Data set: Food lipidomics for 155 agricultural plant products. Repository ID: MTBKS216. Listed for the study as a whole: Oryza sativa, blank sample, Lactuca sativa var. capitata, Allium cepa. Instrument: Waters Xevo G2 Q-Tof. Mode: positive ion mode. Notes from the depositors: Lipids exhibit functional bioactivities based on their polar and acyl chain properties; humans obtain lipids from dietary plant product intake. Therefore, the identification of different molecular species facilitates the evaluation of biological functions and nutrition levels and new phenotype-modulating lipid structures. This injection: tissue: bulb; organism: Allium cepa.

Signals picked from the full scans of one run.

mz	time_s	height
690.508	618	7.7e2
392.281	618	3.2e2
171.158	618	4.9e2
125.115	618	3.1e2
1001.932	618	2.6e2
207.163	618	3.0e2
573.475	619	3.3e2
167.041	619	3.0e2
960.898	619	7.9e2
427.382	619	3.4e2
666.713	619	3.0e2
111.096	620	2.6e2
167.036	620	9.4e2
688.502	620	7.1e2
171.153	620	5.4e2
871.572	620	4.5e2
279.163	621	7.6e2
171.138	621	3.9e2
710.467	621	3.6e2
118.088	622	3.7e2
338.342	622	4.4e2
671.469	622	2.7e2
279.156	622	3.6e2
688.511	622	3.6e2
205.094	623	3.2e2
209.084	623	2.6e2
111.090	623	3.6e2
130.052	623	3.2e2
338.338	624	2.8e2
191.075	624	3.1e2
832.845	624	2.9e2
207.161	624	3.9e2
689.498	624	3.4e2
710.475	624	4.0e2
573.492	624	3.8e2
832.884	624	3.2e2
716.525	624	2.9e2
167.040	625	5.4e2
1113.098	625	2.9e2
129.103	625	5.1e2
1028.941	625	3.4e2
989.908	625	2.8e2
279.164	626	5.6e2
712.517	626	3.8e2
342.266	626	5.0e2
241.201	626	3.8e2
209.079	626	3.2e2
693.449	626	3.5e2
171.152	627	4.4e2
833.888	627	2.6e2
1028.960	627	3.0e2
167.035	628	7.4e2
392.290	628	6.7e2
207.157	628	3.3e2
1027.931	628	2.7e2
427.372	628	4.8e2
710.452	629	3.6e2
342.267	629	4.2e2
129.107	629	3.7e2
427.383	629	3.0e2
689.483	629	4.9e2
693.453	630	3.6e2
130.050	630	4.5e2
871.581	630	3.6e2
714.497	630	2.7e2
688.485	631	9.0e2
169.132	631	2.7e2
171.136	632	4.0e2
693.465	632	3.6e2
169.139	632	2.7e2
1167.082	632	6.9e2
207.163	632	3.3e2
1217.924	632	6.1e2
1166.083	632	5.0e2
149.023	633	7.8e2
1210.127	633	3.5e2
690.505	633	3.5e2
1129.981	633	2.6e2
710.482	633	3.2e2
1128.054	633	7.8e2
1168.085	633	5.9e2
241.204	633	3.9e2
1209.113	633	3.6e2
1166.065	634	4.9e2
1217.939	634	4.1e2
279.159	634	5.3e2
167.035	634	4.9e2
690.494	634	4.8e2
338.340	634	4.8e2
712.494	634	3.9e2
1217.897	634	3.3e2
871.566	635	4.2e2
1210.111	635	2.7e2
130.051	635	2.6e2
118.089	635	3.7e2
689.493	635	3.5e2
207.162	635	3.6e2
573.487	636	4.2e2
167.040	636	2.8e2
671.467	636	2.6e2
427.369	636	4.2e2
171.150	636	4.0e2
690.524	636	2.6e2
712.509	636	4.6e2
1168.113	636	4.0e2
199.170	637	2.7e2
111.092	637	2.7e2
129.103	637	4.4e2
688.495	638	6.4e2
167.036	638	3.2e2
671.458	638	2.6e2
714.513	638	2.7e2
1214.929	638	4.7e2
241.203	638	3.8e2
125.110	638	3.4e2
573.476	638	3.1e2
688.481	639	8.6e2
392.300	639	4.6e2
712.480	639	4.2e2
936.903	639	3.2e2
199.173	639	2.9e2
118.091	639	2.8e2
714.497	640	4.7e2
118.087	640	5.0e2
1218.930	640	5.5e2
392.292	640	3.7e2
188.958	640	8.2e2
190.956	641	7.6e2
338.342	641	3.5e2
1126.023	641	3.0e2
693.462	641	2.6e2
209.082	641	2.7e2
1215.932	641	6.5e2
228.196	641	4.6e2
279.162	641	4.6e2
690.514	641	4.0e2
241.202	641	3.9e2
171.149	641	3.2e2
712.495	642	3.4e2
695.476	642	2.8e2
1219.920	642	4.9e2
693.449	642	3.9e2
1000.940	642	3.1e2
1218.951	643	6.1e2
979.881	643	4.8e2
207.160	643	3.1e2
689.507	643	3.1e2
690.501	643	3.6e2
118.092	644	3.6e2
714.527	644	3.4e2
573.496	644	2.8e2
962.906	644	2.7e2
688.482	644	7.5e2
1130.084	644	4.2e2
1218.935	644	3.0e2
111.093	645	3.7e2
449.331	645	2.7e2
695.457	645	2.7e2
338.341	645	3.8e2
989.919	645	3.3e2
689.496	645	3.1e2
712.485	645	3.8e2
978.860	646	3.0e2
688.495	646	9.5e2
988.920	647	4.1e2
130.052	647	2.9e2
149.028	647	6.8e2
710.489	647	4.2e2
871.570	647	2.8e2
671.458	648	3.0e2
125.107	648	2.7e2
149.931	648	9.2e2
688.485	648	7.1e2
690.517	648	4.9e2
427.381	648	4.0e2
129.105	648	4.0e2
338.337	648	3.3e2
149.934	648	7.0e2
207.154	649	5.2e2
988.937	649	2.8e2
188.957	650	7.2e2
338.343	650	3.3e2
169.132	650	3.2e2
241.204	650	3.2e2
714.507	650	2.6e2
279.161	650	2.8e2
171.153	651	4.3e2
118.086	651	3.4e2
111.091	651	3.0e2
207.160	651	5.1e2
392.294	652	4.5e2
689.490	652	3.2e2
279.161	652	4.2e2
188.961	652	8.7e2
690.510	653	4.5e2
714.522	653	2.7e2
689.478	654	4.0e2
171.142	654	3.4e2
671.477	654	3.8e2
118.087	654	3.6e2
